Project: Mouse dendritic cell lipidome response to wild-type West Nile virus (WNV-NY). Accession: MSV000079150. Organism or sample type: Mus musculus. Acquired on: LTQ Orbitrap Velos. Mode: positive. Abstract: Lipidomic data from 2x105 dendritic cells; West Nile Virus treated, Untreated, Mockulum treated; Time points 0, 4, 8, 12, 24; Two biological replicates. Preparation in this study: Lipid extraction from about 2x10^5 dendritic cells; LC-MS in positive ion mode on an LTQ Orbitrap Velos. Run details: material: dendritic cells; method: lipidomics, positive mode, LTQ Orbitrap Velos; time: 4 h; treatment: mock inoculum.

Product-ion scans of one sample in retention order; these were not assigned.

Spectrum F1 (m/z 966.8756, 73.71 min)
325.3967	11
395.4541	11
451.5118	83
465.5499	29
479.5871	25
497.6014	11
507.6191	22
525.5938	14
539.5826	24
553.4326	76
554.1462	11
567.5438	21
581.5095	67
595.4656	18
609.6757	27
623.5536	12
651.6685	18
666.0431	16
679.7440	25
693.7367	31
707.8403	20
721.7949	33
735.5802	23
749.7416	57
763.8192	100
777.8884	42
791.8292	62
805.8986	53
819.8146	29
833.9419	31
847.8862	28
861.7744	11
903.8903	30
931.9309	20
949.0629	50
949.9670	23

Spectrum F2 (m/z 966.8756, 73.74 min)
227.1926	15
241.1617	15
255.2595	17
283.1566	16
381.4494	24
395.3873	22
423.4606	85
437.4841	60
451.5073	98
525.5625	41
553.5078	97
567.5597	22
580.9183	21
581.6255	100
595.6079	27
609.6476	20
637.6267	44
651.5450	17
665.8304	20
679.6599	16
693.7468	19
707.7688	35
721.8412	32
735.7404	23
749.7894	55
763.6864	78
777.8558	71
791.8484	74
805.7808	51
819.7461	57
833.8615	35
847.8951	27
903.8740	23
931.9667	25
949.0258	71
949.8086	22

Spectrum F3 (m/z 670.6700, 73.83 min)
227.2333	19
228.2785	22
229.2502	10
241.2857	8
242.2634	12
255.2898	44
256.2370	39
257.2610	13
269.8404	9
285.2841	9
313.3847	7
382.4574	7
408.7108	20
410.4644	9
411.4425	11
423.6649	15
425.4983	50
438.4493	28
452.4793	65
453.5454	89
466.5597	28
467.5466	30
479.7367	16
480.6930	54
481.5520	100
508.9448	21
509.7365	9
544.8535	7
555.6754	21
607.5789	8
611.6332	7
614.6323	9
641.7056	8
652.0604	8
652.8750	59
653.7831	82

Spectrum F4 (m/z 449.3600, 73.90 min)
85.0601	33
86.1092	15
99.0953	24
111.1245	8
123.1308	4
141.1184	77
142.0840	64
143.0590	19
150.0565	5
239.2377	7
289.0299	30
290.1556	98
291.1505	100
295.2331	4
308.2872	28
309.1896	47
323.3043	5
333.2717	8
359.3404	9
365.3805	4
379.4248	4
389.1525	23
393.1534	11
395.3850	6
399.4283	9
403.3978	6
404.4553	7
413.3857	15
420.5146	5
430.4933	14
431.4506	90
432.4142	21

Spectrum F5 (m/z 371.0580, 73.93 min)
194.9991	18
259.2201	7
294.9803	11
311.0486	7
329.0400	100
353.2073	19
355.1096	21

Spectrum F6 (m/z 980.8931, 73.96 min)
241.2871	13
255.2479	12
283.2404	21
311.3499	13
325.4032	14
381.4556	14
395.4677	17
409.4896	12
437.5103	15
451.5508	96
479.5123	34
539.5427	24
567.5573	54
581.6235	16
595.6060	100
609.6797	15
623.6747	16
637.5370	17
651.6404	12
665.7794	29
679.7744	16
693.7593	12
707.7706	40
721.8516	33
735.8511	27
749.7323	45
763.7599	55
777.8632	48
791.8130	49
805.7716	53
819.8584	38
833.9138	33
847.8260	27
861.8149	13
963.0028	65
964.0082	29

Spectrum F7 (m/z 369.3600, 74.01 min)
111.0813	8
121.1297	11
135.0883	54
137.1799	9
147.1279	36
149.1163	34
161.1047	65
163.1090	13
165.1729	16
175.1465	33
179.1392	15
189.1650	52
201.1585	16
203.1563	57
205.1935	16
215.2599	37
217.1783	21
219.1890	25
229.1744	37
231.2182	10
233.2244	70
243.2140	100
245.2812	16
247.2782	25
257.2427	56
259.2537	62
261.2845	13
271.2528	11
273.2838	43
285.2221	22
287.2748	70
297.2482	15
299.2196	13
313.2737	22
327.2433	8
351.2768	25

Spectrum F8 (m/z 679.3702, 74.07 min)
184.0268	5
255.2186	4
296.1828	4
301.2823	5
353.2147	6
367.3825	8
411.4846	5
423.3483	11
451.4024	8
465.4444	5
479.6510	4
507.4840	5
512.4215	5
539.7142	5
553.4828	6
592.0961	5
595.6152	6
607.7671	7
623.4786	15
629.7195	7
643.7462	5
649.6102	4
660.8569	38
661.6553	100
662.5931	41

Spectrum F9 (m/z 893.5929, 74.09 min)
340.0565	12
501.5827	67
519.5959	100
608.7189	5
866.9910	4
876.0823	22
876.9481	4

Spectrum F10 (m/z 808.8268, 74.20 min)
184.1584	5
283.2146	4
297.3260	11
311.2830	29
325.3328	18
339.3424	57
353.3751	17
367.3736	60
395.4698	53
409.4638	19
423.4740	97
437.5250	16
440.5054	5
451.5228	77
465.5466	23
479.5731	98
493.5552	33
507.6140	100
509.4492	13
521.5896	36
523.6447	8
524.6262	6
535.0106	4
535.6252	85
537.5770	57
549.5817	30
551.6765	12
563.6525	27
790.1912	8
790.9020	80
791.8344	43

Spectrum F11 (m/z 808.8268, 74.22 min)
283.3177	9
297.3569	6
311.3577	33
339.4100	41
353.3913	17
367.3676	50
381.4303	16
395.4147	43
409.4923	15
423.4612	94
437.4962	13
440.4514	5
451.5119	70
452.4308	6
479.5605	65
493.6631	27
507.6735	87
509.5291	12
521.5475	27
523.6495	10
524.7136	6
535.5999	94
537.5547	42
549.6036	32
551.6945	9
563.6835	31
577.6696	7
790.8624	100
791.8070	57
808.8279	22

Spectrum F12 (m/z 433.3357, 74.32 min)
99.1382	17
127.0744	57
141.1037	75
148.9956	28
211.0117	6
245.0759	5
275.2000	100
279.2432	6
289.1499	92
293.1779	44
307.2991	27
319.0970	6
320.9079	45
322.1761	5
322.9313	20
377.1564	58
378.2000	8
397.4510	5
415.5083	55
416.5118	20

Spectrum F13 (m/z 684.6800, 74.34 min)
214.2293	4
221.1876	5
341.0758	24
355.1603	18
356.2518	5
425.5224	6
429.1298	100
430.1797	21
445.2081	4
453.4968	7
481.6631	9
489.1993	4
490.5117	4
495.6030	4
507.7863	4
508.7170	6
509.5416	14
537.6085	7
569.6092	41
602.4007	6
629.2444	4
656.2601	4
665.7402	4
666.7576	31
667.6996	24

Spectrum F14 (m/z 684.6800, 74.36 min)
214.2302	6
341.2127	13
355.1761	12
356.1266	7
411.4628	4
429.1027	100
430.1732	21
432.3240	4
480.6855	6
508.6828	5
509.7348	5
522.7789	4
537.5270	7
551.7407	4
569.6013	26
631.1721	5
666.7411	38
667.7450	18

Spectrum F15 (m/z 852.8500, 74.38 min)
382.3815	12
383.4582	12
410.4271	13
411.4471	15
423.4908	15
424.4629	17
425.4572	11
437.4633	15
438.4838	30
451.5224	18
452.5433	28
453.5253	21
465.5048	10
466.5188	24
467.4658	18
479.5457	17
480.5875	21
494.6503	12
495.7155	10
508.6011	16
522.6277	15
523.5853	10
536.6033	10
537.6044	11
551.6157	49
552.6042	21
553.6708	22
565.5948	14
578.6595	28
579.6215	100
607.7327	9
649.7836	14
677.8007	9
834.3219	9
835.1243	21
835.8761	45

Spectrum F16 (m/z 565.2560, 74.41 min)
223.0573	6
234.9231	4
251.8300	4
279.1191	7
281.2984	23
282.2819	82
299.3088	35
309.3297	23
310.3134	100
327.3401	24
371.0697	4
402.4359	4
429.3062	4
509.1805	18
532.9583	4

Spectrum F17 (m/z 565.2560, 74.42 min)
281.2987	79
282.2911	21
299.3378	24
309.3763	100
310.3592	19
327.3667	29
335.2293	14
453.2017	5
509.2143	49
510.5058	5
547.6675	38

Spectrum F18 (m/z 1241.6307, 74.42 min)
655.5273	31
690.7698	55
778.3010	97
830.4622	100
1085.0332	27
1212.9148	43
1224.2462	26

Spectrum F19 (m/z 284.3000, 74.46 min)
192.2360	5
247.3092	9
248.2733	27
249.2940	55
266.2509	50
267.2609	100

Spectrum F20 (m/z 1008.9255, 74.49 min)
269.3049	15
297.2528	15
325.4039	13
339.4097	14
381.4141	10
409.4586	10
451.4641	100
465.5047	21
479.5123	34
493.6827	11
567.5851	24
581.4805	13
594.6028	12
595.6111	88
609.6659	20
623.6564	77
637.6263	12
651.7716	30
679.7026	30
693.8031	29
707.7458	27
721.7814	22
735.7792	42
749.7565	50
763.8518	29
777.7931	38
791.8505	55
805.7831	62
819.8365	41
833.9475	71
847.8850	41
861.8160	26
876.0143	13
889.9167	14
990.9979	54
992.0062	25

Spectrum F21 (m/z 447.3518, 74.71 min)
99.1244	17
141.0829	70
149.0369	8
289.1414	100
307.2264	34

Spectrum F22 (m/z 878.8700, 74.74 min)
395.4822	8
423.4824	20
437.5094	9
451.5119	21
465.4690	16
493.5341	27
507.6810	6
521.5482	12
549.6624	10
551.6812	6
576.6476	9
577.6107	53
578.6457	73
579.6193	100
580.6609	5
581.6273	6
603.7578	11
604.6649	30
605.6305	62
606.6711	6
607.7179	12
860.9464	5
861.9010	33

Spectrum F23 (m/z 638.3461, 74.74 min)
147.1186	12
148.1220	6
239.0493	7
240.0529	5
337.0269	49
338.0306	22
393.0905	48
394.0939	37
469.1212	8
470.1257	15
525.1857	23
526.1888	67
581.2476	15
582.2521	100

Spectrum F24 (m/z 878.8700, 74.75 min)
395.4089	8
409.4238	5
423.4835	26
437.4227	12
451.5023	24
465.5440	22
493.5219	32
507.5060	8
521.6325	16
535.6107	4
549.6246	9
551.6674	8
576.6110	9
577.6017	49
578.5942	68
579.5957	100
580.5449	8
581.6118	6
603.6931	9
604.6074	33
605.5969	67
606.5490	8
607.6091	11
861.7256	49

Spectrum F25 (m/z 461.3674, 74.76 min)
82.9379	7
85.1170	44
99.1214	39
141.0771	72
149.0669	14
155.0860	55
289.1367	100
303.1306	80
307.1457	33
321.1352	32
405.1322	4
425.4207	7
443.4025	27
444.3087	9

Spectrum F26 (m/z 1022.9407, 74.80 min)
297.3601	12
311.3014	12
325.3315	10
367.4374	14
395.4547	10
423.4368	31
437.4656	27
451.4847	100
479.5609	66
507.6807	18
553.5938	13
581.4885	48
595.6797	15
609.6770	70
623.6863	25
637.7135	52
651.7142	16
665.6819	23
679.7299	20
693.5689	19
707.5135	26
721.6328	23
735.8136	22
749.7660	36
763.8027	38
777.8298	41
791.8003	39
805.8719	29
819.8928	29
833.8848	38
847.8729	44
861.9612	29
875.9235	17
889.9835	17
1005.0869	41
1006.0369	12

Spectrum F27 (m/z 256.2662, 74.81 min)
95.1150	12
129.9758	37
135.0758	36
137.0284	17
160.1339	20
163.1128	15
166.7934	18
172.2129	37
178.1225	26
180.1127	48
181.1090	33
186.1826	36
196.2034	91
210.2088	27
214.1123	20
215.1495	22
220.2791	11
224.0825	10
224.7650	30
239.2764	100

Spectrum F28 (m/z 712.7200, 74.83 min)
241.2604	14
242.3051	15
269.2525	11
270.2925	20
297.2819	40
298.3322	49
299.2714	17
325.3320	22
326.3780	29
327.3975	15
397.4072	14
411.4396	13
424.3538	25
425.4620	37
437.7027	16
439.5083	17
451.4712	23
452.5012	83
453.4623	95
466.4211	22
467.4289	21
478.4920	23
480.5870	68
494.7756	19
495.6683	20
507.6846	13
508.5979	36
509.5458	35
565.6893	11
586.5854	14
656.5203	17
666.9484	14
671.0101	12
677.7047	14
694.7112	100
695.7538	73

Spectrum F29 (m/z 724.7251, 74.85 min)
195.1598	4
227.2006	6
241.1867	7
255.3058	26
269.2900	9
283.3130	25
292.1910	4
297.2947	39
311.2827	100
312.1671	6
325.3868	22
331.3911	4
361.2241	17
364.2924	27
367.3799	20
381.4512	22
409.4851	30
417.2600	5
437.5320	25
465.5648	27
479.5253	77
480.2439	4
493.7270	17
507.5484	79
508.5443	5
521.6875	23
529.5945	4
535.7554	12
612.8845	7
664.3826	8
681.6180	7
689.7273	5
696.7917	4
706.8038	88
707.7716	74

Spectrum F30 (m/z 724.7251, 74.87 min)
241.2569	9
255.2937	13
269.2746	10
283.3439	23
297.3604	20
327.3648	5
339.3963	39
353.4321	18
364.3830	33
381.4276	17
423.4770	53
437.4106	23
451.5372	100
452.5400	5
478.8840	5
479.5677	48
493.5908	13
521.6962	10
535.6298	17
563.6226	4
697.6183	7
706.7007	58
707.7198	45
708.5538	5
